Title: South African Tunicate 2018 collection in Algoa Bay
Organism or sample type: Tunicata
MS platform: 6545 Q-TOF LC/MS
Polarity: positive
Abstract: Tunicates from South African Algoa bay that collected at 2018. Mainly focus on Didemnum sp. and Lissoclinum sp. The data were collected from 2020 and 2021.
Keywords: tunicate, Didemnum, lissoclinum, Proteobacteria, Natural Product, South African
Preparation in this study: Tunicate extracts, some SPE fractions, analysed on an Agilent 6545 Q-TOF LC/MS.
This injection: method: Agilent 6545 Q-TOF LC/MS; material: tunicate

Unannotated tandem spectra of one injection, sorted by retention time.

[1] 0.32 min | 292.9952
[136.9669, 8]
[154.9778, 81]
[172.9884, 57]
[214.9811, 100]
[232.9918, 85]

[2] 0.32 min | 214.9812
[136.9671, 7]
[139.9543, 5]
[154.9778, 100]
[172.9884, 85]
[214.9812, 17]

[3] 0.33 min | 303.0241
[137.0117, 11]
[146.9959, 10]
[155.0222, 4]
[165.0067, 100]
[183.0172, 18]
[225.0101, 59]

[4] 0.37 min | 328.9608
[137.0118, 5]
[146.9962, 7]
[165.0067, 65]
[183.0169, 12]
[268.9582, 100]
[328.9620, 5]

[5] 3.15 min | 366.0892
[96.0807, 100]
[140.1433, 5]
[283.0153, 26]
[366.0888, 67]

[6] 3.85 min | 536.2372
[120.9659, 14]
[164.0085, 14]
[184.0729, 7]
[395.2192, 100]
[413.2293, 11]
[493.1962, 28]
[536.2379, 17]

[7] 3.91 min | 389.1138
[80.9480, 26]
[142.9385, 100]
[353.1356, 9]
[389.1137, 17]

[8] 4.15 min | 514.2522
[86.0965, 5]
[91.0543, 4]
[93.0699, 5]
[95.0856, 4]
[97.0647, 12]
[105.0697, 4]
[117.0697, 5]
[125.0595, 4]
[129.0545, 100]
[131.0854, 5]
[184.0732, 46]
[187.1480, 6]
[269.0416, 4]
[373.2374, 44]

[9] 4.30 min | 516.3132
[86.0964, 11]
[124.9997, 5]
[129.0544, 17]
[184.0731, 100]
[375.2532, 7]

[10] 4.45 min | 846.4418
[107.0856, 5]
[119.0855, 100]
[135.0803, 28]
[281.1381, 6]
[415.2111, 21]

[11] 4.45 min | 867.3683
[311.2576, 20]
[312.2614, 15]
[453.1669, 100]

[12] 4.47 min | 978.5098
[86.0965, 34]
[95.0855, 4]
[146.9817, 86]
[359.2581, 8]
[381.2398, 27]
[505.2321, 83]
[564.3060, 100]

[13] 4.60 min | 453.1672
[184.0735, 12]
[210.1850, 8]
[312.2617, 16]
[380.3719, 3]
[388.4636, 3]
[453.1662, 100]

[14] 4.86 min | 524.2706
[86.0965, 6]
[124.9374, 33]
[142.9478, 8]
[167.9796, 54]
[184.0730, 22]
[185.0776, 4]
[185.9901, 21]
[186.0769, 3]
[339.2893, 10]
[463.2194, 25]
[481.2296, 11]
[524.2706, 100]

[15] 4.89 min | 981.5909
[120.9660, 43]
[164.0082, 41]
[339.2891, 53]
[361.2719, 6]
[459.2478, 51]
[502.2896, 100]

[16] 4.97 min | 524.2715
[104.1067, 5]
[124.9373, 18]
[167.9795, 42]
[184.0732, 22]
[185.0765, 6]
[185.9896, 7]
[186.0778, 4]
[463.2191, 100]
[481.2310, 6]
[524.2719, 65]

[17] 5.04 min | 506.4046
[104.1069, 100]
[132.1018, 18]
[506.4046, 89]

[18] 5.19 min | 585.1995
[107.0257, 14]
[357.1004, 4]
[372.1235, 5]
[374.1024, 5]
[385.0948, 5]
[400.1176, 100]
[418.1288, 6]
[444.1441, 5]
[462.1545, 12]
[568.1726, 36]

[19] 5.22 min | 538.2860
[124.9374, 31]
[140.0676, 5]
[142.9479, 7]
[167.9795, 54]
[184.0731, 12]
[185.0762, 3]
[185.9901, 20]
[198.9741, 3]
[477.2345, 27]
[495.2456, 10]
[538.2871, 100]

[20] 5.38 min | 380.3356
[89.0596, 65]
[114.0660, 25]
[133.0858, 42]
[151.0962, 8]
[177.1115, 8]
[195.1224, 100]
[334.2858, 9]
[348.3007, 26]
[362.3155, 23]

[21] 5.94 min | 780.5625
[86.0965, 21]
[124.9997, 4]
[146.9817, 25]
[184.0732, 100]
[575.5031, 4]
[597.4843, 12]
[721.4785, 10]

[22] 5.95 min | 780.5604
[86.0965, 20]
[146.9817, 21]
[184.0732, 100]
[597.4836, 17]
[721.4783, 10]
[780.5504, 16]

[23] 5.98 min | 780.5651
[86.0966, 19]
[124.9999, 6]
[146.9817, 24]
[184.0732, 100]
[575.5044, 5]
[597.4866, 12]
[721.4753, 8]

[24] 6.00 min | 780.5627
[86.0965, 19]
[124.9999, 6]
[146.9816, 22]
[184.0732, 100]
[597.4846, 13]
[721.4800, 8]

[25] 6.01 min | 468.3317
[94.0465, 2]
[184.0732, 11]
[436.3041, 15]
[468.3305, 100]

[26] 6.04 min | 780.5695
[86.0965, 19]
[124.9997, 5]
[146.9817, 23]
[184.0733, 100]
[575.5026, 5]
[597.4865, 15]
[721.4775, 11]

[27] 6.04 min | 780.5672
[86.0965, 19]
[124.9997, 5]
[146.9816, 24]
[184.0732, 100]
[597.4865, 14]
[721.4805, 11]

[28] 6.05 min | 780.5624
[86.0965, 22]
[124.9998, 6]
[146.9817, 24]
[184.0733, 100]
[597.4861, 10]
[721.4767, 9]
[780.5537, 9]

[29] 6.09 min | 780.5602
[86.0965, 19]
[124.9998, 4]
[146.9818, 23]
[184.0733, 100]
[597.4852, 14]
[721.4796, 9]

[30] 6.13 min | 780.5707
[86.0965, 17]
[124.9997, 4]
[146.9817, 19]
[184.0732, 100]
[597.4832, 10]
[721.4744, 8]

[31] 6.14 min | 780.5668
[86.0965, 19]
[124.9998, 6]
[146.9816, 20]
[184.0732, 100]
[597.4843, 11]
[721.4743, 7]

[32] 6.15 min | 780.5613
[86.0965, 20]
[124.9996, 7]
[146.9817, 22]
[184.0732, 100]
[597.4870, 12]
[721.4786, 8]

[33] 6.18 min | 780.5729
[86.0965, 16]
[146.9817, 16]
[184.0732, 100]
[597.4854, 11]
[721.4732, 8]

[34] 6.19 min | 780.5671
[86.0964, 17]
[103.0389, 4]
[146.9817, 20]
[184.0732, 100]
[597.4839, 10]
[721.4814, 8]

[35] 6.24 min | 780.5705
[86.0965, 17]
[124.9998, 7]
[146.9817, 18]
[184.0732, 100]
[597.4847, 10]
[721.4781, 8]

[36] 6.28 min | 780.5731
[86.0965, 20]
[124.9998, 5]
[146.9817, 18]
[184.0732, 100]
[597.4852, 11]
[721.4813, 9]

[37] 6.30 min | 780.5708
[86.0965, 17]
[124.9997, 5]
[146.9816, 17]
[184.0732, 100]
[597.4849, 9]
[721.4769, 7]

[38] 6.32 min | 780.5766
[86.0965, 16]
[124.9997, 6]
[146.9817, 16]
[184.0733, 100]
[597.4850, 9]
[721.4788, 6]

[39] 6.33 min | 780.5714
[86.0965, 17]
[146.9816, 18]
[184.0732, 100]
[597.4843, 10]
[721.4769, 6]

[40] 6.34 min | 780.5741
[86.0965, 15]
[124.9995, 5]
[146.9816, 16]
[184.0732, 100]
[597.4855, 8]
[721.4792, 6]

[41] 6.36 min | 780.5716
[86.0965, 16]
[124.9996, 5]
[146.9818, 15]
[184.0732, 100]
[597.4850, 9]
[721.4751, 6]

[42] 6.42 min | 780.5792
[86.0965, 16]
[124.9998, 5]
[146.9816, 16]
[184.0732, 100]
[597.4843, 9]
[721.4749, 6]

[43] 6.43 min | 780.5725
[86.0965, 16]
[124.9998, 5]
[146.9817, 17]
[184.0732, 100]
[597.4858, 10]
[721.4789, 6]

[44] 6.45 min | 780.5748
[86.0965, 17]
[124.9998, 6]
[146.9817, 15]
[184.0732, 100]
[597.4857, 10]
[721.4788, 6]

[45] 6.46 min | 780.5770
[86.0965, 18]
[124.9998, 6]
[146.9818, 13]
[184.0733, 100]
[597.4851, 9]
[721.4783, 5]

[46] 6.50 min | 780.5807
[86.0965, 14]
[124.9998, 5]
[146.9818, 11]
[184.0733, 100]
[597.4852, 6]

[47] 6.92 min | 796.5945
[86.0965, 12]
[124.9997, 5]
[184.0732, 100]

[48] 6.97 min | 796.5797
[86.0964, 12]
[124.9998, 5]
[184.0731, 100]

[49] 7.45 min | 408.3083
[81.0186, 85]
[94.0263, 32]
[122.0575, 8]
[136.0733, 12]
[150.0889, 14]
[164.1046, 14]
[178.1200, 17]
[192.1351, 9]
[206.1513, 12]
[221.1750, 27]
[236.1616, 8]
[248.1617, 8]
[250.1776, 100]
[266.1727, 30]

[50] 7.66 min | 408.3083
[81.0186, 100]
[94.0263, 37]
[108.0418, 12]
[136.0732, 10]
[150.0887, 15]
[164.1044, 16]
[178.1199, 17]
[192.1354, 11]
[206.1512, 15]
[220.1677, 8]
[221.1745, 29]
[236.1624, 10]
[250.1775, 89]
[266.1722, 12]

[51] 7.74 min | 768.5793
[86.0964, 18]
[124.9997, 5]
[146.9816, 18]
[168.0786, 4]
[184.0730, 100]
[585.4854, 8]
[709.4785, 7]

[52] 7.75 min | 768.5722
[86.0965, 18]
[124.9998, 4]
[146.9817, 18]
[184.0731, 100]
[585.4858, 9]
[709.4807, 9]

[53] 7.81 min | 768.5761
[86.0964, 19]
[124.9997, 5]
[146.9816, 19]
[168.0782, 4]
[184.0730, 100]
[585.4819, 7]
[709.4746, 7]

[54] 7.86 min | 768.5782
[86.0964, 12]
[124.9997, 5]
[146.9816, 11]
[168.0782, 5]
[184.0731, 100]
[585.4840, 6]
[709.4833, 4]
[768.5717, 8]

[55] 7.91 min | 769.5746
[86.0964, 6]
[146.9819, 4]
[184.0731, 40]
[185.0765, 5]
[329.2425, 13]
[429.2767, 8]
[463.3200, 5]
[503.3128, 2]
[769.5733, 100]

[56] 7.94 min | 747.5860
[86.0965, 11]
[124.9996, 5]
[184.0732, 100]
[185.0768, 13]
[747.5905, 47]

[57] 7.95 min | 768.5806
[86.0965, 15]
[124.9997, 4]
[146.9817, 18]
[184.0732, 100]
[585.4828, 9]
[709.4830, 6]

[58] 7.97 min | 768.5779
[86.0965, 16]
[125.0001, 6]
[146.9818, 16]
[184.0732, 100]
[585.4854, 5]
[709.4798, 7]

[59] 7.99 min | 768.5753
[86.0965, 17]
[124.9996, 4]
[146.9817, 20]
[184.0732, 100]
[585.4853, 8]
[709.4767, 6]

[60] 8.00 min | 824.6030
[86.0964, 11]
[124.9998, 5]
[184.0732, 100]

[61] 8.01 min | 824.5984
[86.0965, 10]
[124.9997, 5]
[184.0732, 100]

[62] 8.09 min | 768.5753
[86.0964, 14]
[124.9996, 5]
[146.9816, 15]
[184.0731, 100]
[585.4854, 8]
[709.4832, 6]

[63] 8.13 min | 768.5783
[86.0964, 14]
[124.9999, 4]
[146.9816, 15]
[184.0732, 100]
[585.4831, 7]
[709.4817, 5]

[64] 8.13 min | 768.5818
[86.0965, 15]
[124.9999, 5]
[146.9816, 17]
[184.0732, 100]
[585.4846, 6]
[709.4814, 5]

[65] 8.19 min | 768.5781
[86.0965, 15]
[124.9997, 5]
[146.9817, 14]
[184.0733, 100]
[585.4856, 7]
[709.4907, 5]

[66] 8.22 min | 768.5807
[86.0965, 14]
[124.9999, 4]
[146.9817, 12]
[184.0732, 100]
[585.4864, 6]
[709.4821, 6]

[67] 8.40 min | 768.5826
[86.0965, 15]
[124.9995, 5]
[146.9817, 11]
[184.0732, 100]
[709.4918, 5]
[768.5740, 7]

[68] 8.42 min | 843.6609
[86.0965, 38]
[146.9817, 13]
[184.0732, 34]
[307.2606, 5]
[660.4768, 5]
[660.5902, 100]
[784.5800, 66]
[843.6530, 48]

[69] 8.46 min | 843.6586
[86.0965, 40]
[146.9815, 13]
[184.0729, 25]
[307.2605, 6]
[660.5879, 100]
[784.5797, 73]
[843.6560, 47]

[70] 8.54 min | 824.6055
[86.0965, 11]
[124.9997, 5]
[184.0732, 100]

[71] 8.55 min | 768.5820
[86.0965, 19]
[146.9818, 17]
[184.0732, 100]
[585.4837, 5]
[709.5079, 8]
[768.5730, 8]

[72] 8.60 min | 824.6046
[86.0965, 12]
[124.9998, 5]
[184.0732, 100]

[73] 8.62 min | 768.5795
[86.0965, 21]
[124.9999, 4]
[146.9817, 18]
[184.0732, 100]
[585.4861, 7]
[709.4907, 7]
[768.5683, 7]

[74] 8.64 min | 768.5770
[86.0965, 19]
[124.9998, 6]
[146.9817, 22]
[184.0732, 100]
[585.4841, 8]
[709.4910, 10]
[768.5698, 10]

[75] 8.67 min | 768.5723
[86.0965, 29]
[124.9997, 5]
[146.9817, 34]
[184.0732, 100]
[563.4976, 4]
[585.4846, 15]
[709.4883, 15]
[768.5614, 15]

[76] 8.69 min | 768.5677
[86.0965, 24]
[124.9998, 5]
[146.9817, 33]
[184.0732, 100]
[563.5005, 5]
[585.4847, 13]
[709.4854, 16]
[768.5626, 14]

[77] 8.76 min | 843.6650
[86.0965, 47]
[146.9819, 16]
[184.0735, 18]
[307.2618, 5]
[660.4673, 16]
[660.5862, 100]
[784.5824, 64]
[843.6571, 40]

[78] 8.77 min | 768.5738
[86.0965, 17]
[124.9999, 5]
[146.9818, 19]
[184.0733, 100]
[585.4858, 8]
[709.4855, 7]
[768.5629, 8]

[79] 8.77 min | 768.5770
[86.0965, 17]
[124.9999, 5]
[146.9816, 18]
[184.0732, 100]
[585.4830, 10]
[709.4824, 6]

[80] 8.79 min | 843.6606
[86.0965, 42]
[104.1070, 4]
[146.9818, 14]
[184.0736, 21]
[307.2617, 4]
[660.4719, 9]
[660.5888, 100]
[784.5830, 63]
[843.6561, 46]

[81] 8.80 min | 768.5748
[86.0965, 15]
[124.9998, 5]
[146.9818, 15]
[184.0733, 100]
[585.4855, 8]
[709.4835, 6]

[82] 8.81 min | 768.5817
[86.0965, 16]
[124.9997, 5]
[146.9816, 15]
[184.0732, 100]
[585.4837, 6]

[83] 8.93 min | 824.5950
[86.0964, 11]
[124.9997, 5]
[184.0731, 100]
[185.0765, 4]
[792.5574, 8]
[824.5846, 44]

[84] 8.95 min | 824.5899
[86.0964, 12]
[124.9995, 5]
[184.0731, 100]
[185.0763, 4]
[792.5577, 8]
[824.5851, 47]

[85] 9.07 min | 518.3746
[249.0671, 12]
[305.1296, 35]
[361.1923, 100]
[417.2548, 54]
[473.3176, 45]

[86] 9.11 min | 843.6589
[86.0965, 49]
[146.9817, 16]
[184.0727, 23]
[185.0764, 7]
[206.0963, 4]
[307.2595, 4]
[393.4735, 4]
[660.5891, 100]
[777.0104, 5]
[784.5812, 70]
[843.6603, 42]

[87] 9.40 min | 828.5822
[85.1011, 5]
[86.0964, 31]
[124.9997, 6]
[146.9815, 15]
[184.0730, 100]
[645.5159, 17]
[769.5153, 30]
[828.5844, 13]

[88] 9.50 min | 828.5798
[86.0964, 28]
[124.9998, 5]
[146.9816, 24]
[184.0732, 100]
[645.5236, 15]
[769.5114, 34]
[828.5812, 12]

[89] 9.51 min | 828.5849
[86.0964, 31]
[124.9994, 10]
[146.9816, 23]
[184.0730, 100]
[645.5208, 13]
[769.5156, 33]
[828.5848, 15]

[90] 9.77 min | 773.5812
[86.0964, 18]
[124.9998, 4]
[184.0732, 100]
[185.0766, 13]
[590.5110, 28]
[714.5034, 18]
[773.5796, 12]

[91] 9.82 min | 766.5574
[83.0855, 5]
[86.0965, 18]
[146.9819, 11]
[168.0786, 9]
[184.0732, 100]
[561.5215, 6]
[583.5014, 5]
[707.4978, 21]
[766.5563, 9]
